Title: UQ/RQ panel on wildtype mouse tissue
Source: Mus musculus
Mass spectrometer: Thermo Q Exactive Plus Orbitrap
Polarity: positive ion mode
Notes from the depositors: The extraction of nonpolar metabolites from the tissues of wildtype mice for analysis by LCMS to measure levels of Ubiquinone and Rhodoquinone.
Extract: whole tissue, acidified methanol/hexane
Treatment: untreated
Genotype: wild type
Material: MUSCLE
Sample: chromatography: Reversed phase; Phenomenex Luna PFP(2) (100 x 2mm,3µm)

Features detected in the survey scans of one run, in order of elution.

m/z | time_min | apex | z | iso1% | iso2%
646.631 | 6.28 | 2.1e4 | - | - | -
648.462 | 6.30 | 2.9e4 | - | - | -
748.528 | 6.30 | 2.7e4 | - | - | -
650.431 | 6.31 | 4.9e4 | - | - | -
796.645 | 6.31 | 2.6e4 | - | - | -
798.669 | 6.31 | 2.5e4 | - | - | -
637.395 | 6.31 | 2.3e4 | - | - | -
938.239 | 6.31 | 2.1e4 | - | - | -
704.518 | 6.31 | 2.0e4 | - | - | -
677.463 | 6.32 | 4.9e4 | - | - | -
676.442 | 6.32 | 4.2e4 | - | - | -
855.609 | 6.32 | 3.6e4 | - | - | -
942.731 | 6.32 | 3.4e4 | - | - | -
950.685 | 6.32 | 3.2e4 | - | - | -
705.501 | 6.32 | 2.2e4 | - | - | -
958.715 | 6.32 | 2.1e4 | - | - | -
683.430 | 6.34 | 3.5e4 | - | - | -
880.746 | 6.34 | 3.2e4 | - | - | -
600.488 | 6.34 | 3.1e4 | - | - | -
737.495 | 6.34 | 2.4e4 | - | - | -
926.234 | 6.34 | 2.2e4 | - | - | -
649.435 | 6.36 | 5.1e4 | - | - | -
855.748 | 6.36 | 4.0e4 | 1 | 52 | -
962.708 | 6.36 | 3.7e4 | - | - | -
755.563 | 6.36 | 3.0e4 | - | - | -
672.516 | 6.36 | 2.9e4 | - | - | -
622.431 | 6.36 | 2.5e4 | - | - | -
723.501 | 6.36 | 2.3e4 | 1 | 58 | -
948.690 | 6.36 | 2.2e4 | - | - | -
952.706 | 6.37 | 3.9e4 | - | - | -
659.532 | 6.37 | 3.5e4 | - | - | -
758.449 | 6.37 | 3.3e4 | - | - | -
623.381 | 6.37 | 3.0e4 | - | - | -
651.440 | 6.37 | 3.0e4 | - | - | -
629.607 | 6.37 | 2.8e4 | - | - | -
609.349 | 6.37 | 2.6e4 | - | - | -
977.692 | 6.37 | 2.5e4 | - | - | -
844.717 | 6.37 | 2.3e4 | - | - | -
655.391 | 6.38 | 3.4e4 | - | - | -
864.635 | 6.38 | 2.7e4 | - | - | -
827.585 | 6.38 | 2.6e4 | - | - | -
843.701 | 6.39 | 5.5e4 | - | - | -
687.400 | 6.39 | 4.0e4 | - | - | -
829.600 | 6.39 | 2.2e4 | - | - | -
649.445 | 6.41 | 5.6e4 | - | - | -
799.679 | 6.41 | 2.6e4 | - | - | -
925.236 | 6.41 | 2.4e4 | - | - | -
703.522 | 6.41 | 2.1e4 | - | - | -
821.744 | 6.42 | 4.0e4 | - | - | -
654.601 | 6.42 | 2.6e4 | - | - | -
833.586 | 6.42 | 2.4e4 | - | - | -
716.559 | 6.43 | 2.5e4 | - | - | -
839.664 | 6.44 | 5.0e4 | - | - | -
845.629 | 6.44 | 3.9e4 | - | - | -
705.512 | 6.44 | 2.7e4 | - | - | -
687.519 | 6.44 | 2.0e4 | - | - | -
604.606 | 6.45 | 4.9e4 | - | - | -
799.557 | 6.45 | 4.7e4 | 1 | 62 | -
655.383 | 6.45 | 4.3e4 | - | - | -
687.380 | 6.45 | 4.2e4 | - | - | -
900.790 | 6.45 | 3.3e4 | - | - | -
758.594 | 6.45 | 3.1e4 | - | - | -
639.347 | 6.45 | 3.1e4 | - | - | -
977.675 | 6.45 | 2.9e4 | - | - | -
648.473 | 6.45 | 2.7e4 | - | - | -
830.619 | 6.45 | 2.7e4 | - | - | -
771.610 | 6.45 | 2.7e4 | - | - | -
979.693 | 6.45 | 2.5e4 | - | - | -
691.495 | 6.45 | 2.5e4 | - | - | -
761.587 | 6.45 | 2.4e4 | - | - | -
805.588 | 6.45 | 2.4e4 | - | - | -
777.571 | 6.45 | 2.4e4 | - | - | -
853.599 | 6.45 | 2.3e4 | - | - | -
964.734 | 6.45 | 2.1e4 | - | - | -
644.606 | 6.45 | 2.0e4 | - | - | -
797.550 | 6.46 | 3.2e4 | - | - | -
695.645 | 6.46 | 2.2e4 | - | - | -
813.620 | 6.47 | 4.9e4 | - | - | -
901.672 | 6.47 | 4.1e4 | - | - | -
874.799 | 6.47 | 3.9e4 | 1 | 30 | -
811.572 | 6.47 | 3.8e4 | - | - | -
969.716 | 6.47 | 3.5e4 | - | - | -
837.578 | 6.47 | 3.5e4 | - | - | -
821.598 | 6.47 | 3.4e4 | - | - | -
661.438 | 6.47 | 3.1e4 | - | - | -
748.534 | 6.47 | 3.0e4 | - | - | -
761.578 | 6.47 | 2.9e4 | - | - | -
646.624 | 6.47 | 2.5e4 | - | - | -
968.692 | 6.47 | 2.5e4 | - | - | -
958.727 | 6.47 | 2.5e4 | - | - | -
860.704 | 6.47 | 2.4e4 | - | - | -
726.451 | 6.47 | 2.2e4 | - | - | -
926.704 | 6.48 | 4.6e4 | - | - | -
890.656 | 6.48 | 4.2e4 | - | - | -
702.414 | 6.48 | 3.7e4 | - | - | -
856.646 | 6.48 | 3.7e4 | - | - | -
864.619 | 6.48 | 3.6e4 | - | - | -
788.602 | 6.48 | 3.3e4 | - | - | -
786.596 | 6.48 | 2.8e4 | - | - | -
662.437 | 6.48 | 2.2e4 | - | - | -
